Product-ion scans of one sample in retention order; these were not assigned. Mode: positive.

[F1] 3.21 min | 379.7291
86.0960   999, 286.1480   470, 370.1724   441, 124.0756   399, 241.1247   380
269.1236   331, 72.0788   271, 187.1439   230, 132.0997   193, 270.1303   180
157.1059   163, 70.0647   155, 181.0223   153, 102.0532   144, 131.0028   135
103.0547   129, 133.1028   125, 259.0863   125, 176.1047   118, 251.0533   116
361.1110   116, 245.1860   110, 334.1913   109, 197.1267   107

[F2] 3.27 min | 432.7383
187.1074   999, 419.1942   125, 142.0862   125, 348.1190   118, 120.0795   113
215.1022   108, 265.0839   87, 72.0802   84, 372.1953   79, 355.1674   73
188.1093   70, 86.0948   67, 279.1715   67, 88.0387   62, 115.0860   59
241.1350   58, 127.0884   57, 170.0795   55

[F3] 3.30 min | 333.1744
120.0807   999, 177.1078   649, 110.0697   510, 194.0791   489, 203.0802   427
164.0688   381, 156.0773   371, 292.9328   319

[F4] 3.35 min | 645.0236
643.3462   999, 645.0179   514, 643.3019   469, 450.2320   316, 456.2744   295
622.0491   237, 302.1650   212, 627.3094   194, 539.9551   160, 593.7549   158
213.1194   151, 509.7420   151, 392.2009   149, 498.0763   147, 479.2385   142
538.7613   142, 229.1166   140, 484.2104   140, 328.1669   133, 552.7839   131
626.3011   129

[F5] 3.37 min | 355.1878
352.6749   999, 352.1729   322, 138.0564   178, 199.1849   164, 110.0715   148
331.1599   148, 191.0903   144, 184.0537   132, 231.1473   126, 353.1760   124
345.6560   122, 129.0526   116, 234.0627   116, 102.0620   114

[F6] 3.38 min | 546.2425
487.1593   999, 488.1628   272, 103.0384   211, 489.1665   73, 427.1398   60
383.1115   49

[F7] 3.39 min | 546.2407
487.1601   999, 488.1629   286, 103.0383   203, 333.0966   76, 411.1075   69
427.1363   66, 383.1136   64, 489.1662   63, 225.0748   56

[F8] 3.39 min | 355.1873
86.0956   999, 353.1727   831, 211.1133   483, 124.0766   429, 180.1023   369
199.1783   326, 271.0331   315, 210.1152   310, 226.1461   310

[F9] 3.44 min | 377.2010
377.1964   999, 374.6910   380, 120.0792   193, 352.6815   88, 217.1362   75
229.1511   63, 374.1943   50, 375.1904   44, 219.1482   44, 86.0958   42
70.0638   39, 263.1410   33, 251.1431   29, 333.1061   26, 233.1689   25
299.1364   25, 352.1761   24, 312.9133   23, 375.6809   23, 279.1686   23
375.1565   22, 101.0582   22, 220.1499   22, 334.2016   22, 217.1003   21
245.1268   21, 294.1352   21, 277.1007   20

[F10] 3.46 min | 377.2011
377.1960   999, 120.0806   463, 374.6856   338, 185.1667   257, 217.1346   224
279.1709   206, 374.1846   189, 375.1884   139, 219.1457   135, 172.1170   102
86.0953   94, 220.1493   92, 358.1762   87, 166.0847   78, 349.1874   78
277.0963   77, 245.1270   74, 233.1630   72, 288.1474   69, 104.0524   67
287.1274   67, 72.0790   67, 188.9246   67, 116.0645   65, 310.9148   64
213.1587   61, 73.0835   59, 357.1348   59

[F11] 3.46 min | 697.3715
70.0643   999, 229.1223   871, 622.0187   734, 129.1009   649, 269.1297   606
461.6638   572, 136.0748   538, 428.7930   538, 659.7484   529

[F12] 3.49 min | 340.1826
182.0830   999, 164.0709   680, 124.0764   603, 165.0738   556, 185.1705   497
135.0014   491, 198.0827   443, 84.0792   420, 272.0099   402, 183.0861   378
127.0859   367, 129.1065   361

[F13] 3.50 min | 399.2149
399.2092   999, 396.7026   183, 396.2024   138, 133.0851   83, 397.2044   83
110.0706   81, 159.0920   49, 374.6910   46, 346.2257   45, 223.1532   43
393.2087   41, 349.1794   39, 129.1014   37, 330.1591   33, 397.7061   33
130.0635   27, 89.0598   23, 317.1519   21, 305.1635   17, 71.0720   17
361.1858   17, 321.1578   16, 364.2279   16, 352.6649   15, 136.9182   15
376.6899   14, 220.0278   13, 320.2224   13

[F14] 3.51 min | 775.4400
775.4308   999, 157.0833   6, 134.0908   5, 133.0849   5

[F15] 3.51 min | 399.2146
399.2094   999, 396.7013   172, 396.1971   91, 397.2004   83, 110.0708   33
159.0899   33, 89.0589   31, 130.0629   24, 223.1552   23, 393.2090   20
261.1291   19, 129.1005   19, 346.2240   19, 84.0818   18, 305.1577   18
251.1517   15, 132.0790   14, 133.0869   14, 157.0971   12, 244.1315   12
177.1112   12, 374.6931   11, 381.1364   11, 207.1146   11, 166.0872   10
217.1038   10, 242.1075   10, 263.0794   9

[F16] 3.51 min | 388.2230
361.1827   999, 349.1822   816, 305.1580   589, 89.0576   506, 317.1555   346
133.0849   319, 144.0761   210, 261.1281   202, 243.1179   189, 386.2350   168
150.0740   145, 134.0856   138, 217.1057   114, 266.1205   114, 221.1306   112
306.1613   112, 120.0779   111, 273.1368   109, 131.0696   106, 130.0941   93
320.0701   93, 145.0880   90, 227.1093   90, 305.8736   87, 186.9236   85
375.2051   85

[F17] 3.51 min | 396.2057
396.2017   999, 374.1871   136, 89.0606   74, 130.0643   58, 271.1205   52
349.1813   48, 346.2260   44, 129.1013   34, 110.0700   31, 361.1992   31
272.1172   30, 251.1500   28, 255.1195   28, 277.0979   26, 393.2028   25
133.0858   25, 157.0988   24, 183.0779   22, 352.1717   22, 330.1638   20
223.1564   20, 251.0780   19, 305.1553   18, 321.1505   18, 86.0961   17
145.0864   17, 147.0405   17, 364.2347   16

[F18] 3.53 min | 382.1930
382.1880   999, 181.1057   120, 110.0701   93, 124.0751   88, 89.0593   86
379.6808   79, 86.0973   72, 159.0908   69, 232.9345   67, 305.8389   66
204.0336   64, 345.0861   64, 364.0714   63

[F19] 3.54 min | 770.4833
133.0868   999, 312.1893   455, 664.2169   435, 457.1938   429, 70.0642   416
612.0596   410, 229.1534   378, 677.6508   378, 770.4814   378

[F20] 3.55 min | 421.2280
421.2220   999, 418.7167   120, 418.2148   116, 180.1018   86, 303.1698   47
419.2215   43, 89.0587   22, 393.2084   20, 405.2086   20, 396.1974   18
396.6989   16, 133.0839   15, 361.1843   15, 317.1578   14, 397.2028   13
124.0754   11, 261.1296   11, 321.1584   11, 349.1791   10, 177.1110   8
419.7048   8, 305.1606   7, 144.0760   6, 229.1557   6, 394.2159   6
297.0851   6, 277.0974   5, 299.1413   5

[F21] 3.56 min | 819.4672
819.4550   999, 133.0864   11, 89.0589   7, 177.1080   5

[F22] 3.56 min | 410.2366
89.0594   999, 349.1819   871, 133.0857   768, 393.2087   766, 305.1554   722
405.2073   679, 361.1829   478, 317.1553   276, 101.0592   274, 217.1067   261
261.1292   250, 350.1876   215, 177.1122   212, 87.0425   150, 120.0782   139
145.0851   125, 295.1693   108, 217.1319   105, 265.1627   102, 134.0894   100
306.1578   100, 273.1302   97, 394.2186   97, 375.2051   96, 410.2306   92
102.0626   85, 388.2081   85, 170.1163   82

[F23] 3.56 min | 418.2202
418.2141   999, 396.1978   108, 133.0875   59, 396.7037   57, 405.2038   55
89.0582   54, 393.2091   51, 361.1809   45, 349.1844   39, 205.0968   35
374.1837   34, 294.1540   26, 217.1010   24, 305.1567   20, 350.1921   19
357.1336   18, 172.0951   18, 188.0709   18, 101.0601   17, 233.1052   16
261.1263   16, 72.0802   15, 255.1147   15, 243.1223   14, 308.9442   14
321.1384   14, 372.8682   14, 233.0654   13

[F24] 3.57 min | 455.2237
421.2205   999, 421.7228   609, 429.2040   367, 429.7069   181, 430.2076   119
407.1922   102, 407.6920   72, 422.2269   68, 229.1569   66, 120.0819   55
332.1000   51, 129.1013   48, 133.0870   47, 354.1603   45, 453.2805   45
207.0557   44, 363.1675   43, 365.1946   42

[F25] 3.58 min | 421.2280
421.2222   999, 418.7160   134, 418.2155   74, 419.2197   53, 180.1020   40
133.0843   17, 349.1807   14, 89.0584   13, 396.7034   11, 393.2069   11
303.1691   10, 361.1754   10, 350.1809   10, 293.1480   10, 86.0961   9
90.0618   9, 396.2043   9, 188.0713   8, 397.2138   8, 217.1004   8
164.0710   8, 251.1494   7, 208.0948   6, 405.2095   6, 120.0795   6
305.1566   6, 375.2025   6, 124.0720   6

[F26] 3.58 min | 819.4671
819.4577   999, 134.0964   8, 230.1125   8, 642.1859   7, 427.2398   7
370.1877   7, 817.2875   7, 133.0880   6, 84.0810   6, 177.1113   6
448.0306   6, 622.0273   6

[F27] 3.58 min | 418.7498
357.1338   999, 165.0540   845, 251.0909   608, 207.0665   382, 358.1366   315
416.2082   190, 133.0850   145, 252.0972   124, 396.2083   117, 271.0966   101
239.0673   99, 393.2031   99, 177.1117   97, 89.0581   95, 359.1370   95
417.2098   86, 166.0571   82, 293.1514   78, 349.1761   74, 211.0669   71
107.0489   63, 261.1244   59, 206.1116   57, 305.1528   53, 203.1046   49
321.1229   47, 289.0945   46, 361.1877   43

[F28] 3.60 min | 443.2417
443.2357   999, 440.7276   113, 440.2270   111, 133.0857   33, 198.0564   23
89.0587   22, 393.2110   21, 120.0820   20, 136.0768   16, 180.0465   15
418.2123   15, 213.1556   13, 70.0645   13, 349.1873   13, 177.1126   13
437.2344   12, 441.7360   11, 419.2209   11, 84.0834   11, 230.1126   11
201.1225   11, 86.0963   10, 344.0127   10, 249.1577   9, 406.1913   9
129.0997   9, 110.0699   9, 317.1559   9

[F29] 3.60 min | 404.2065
404.2011   999, 279.1301   129, 292.0867   74, 287.1399   57, 138.0903   54
161.0957   51, 329.8701   51, 401.6916   48, 335.8471   46, 345.6514   45

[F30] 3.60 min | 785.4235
785.4188   999, 245.0780   59, 622.0272   59, 229.1590   49, 570.1965   44
457.2713   39, 231.1684   37, 249.1315   36, 602.1398   36, 685.9852   36
476.1717   36, 307.1229   35

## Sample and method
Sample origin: Homo sapiens
Mass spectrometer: maXis
Preparation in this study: Fecal extracts analysed by C18 reversed-phase UHPLC coupled to a high-resolution Q-Exactive mass spectrometer.
Run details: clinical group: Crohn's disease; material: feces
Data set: IBD Severity Part 2 Human Samples
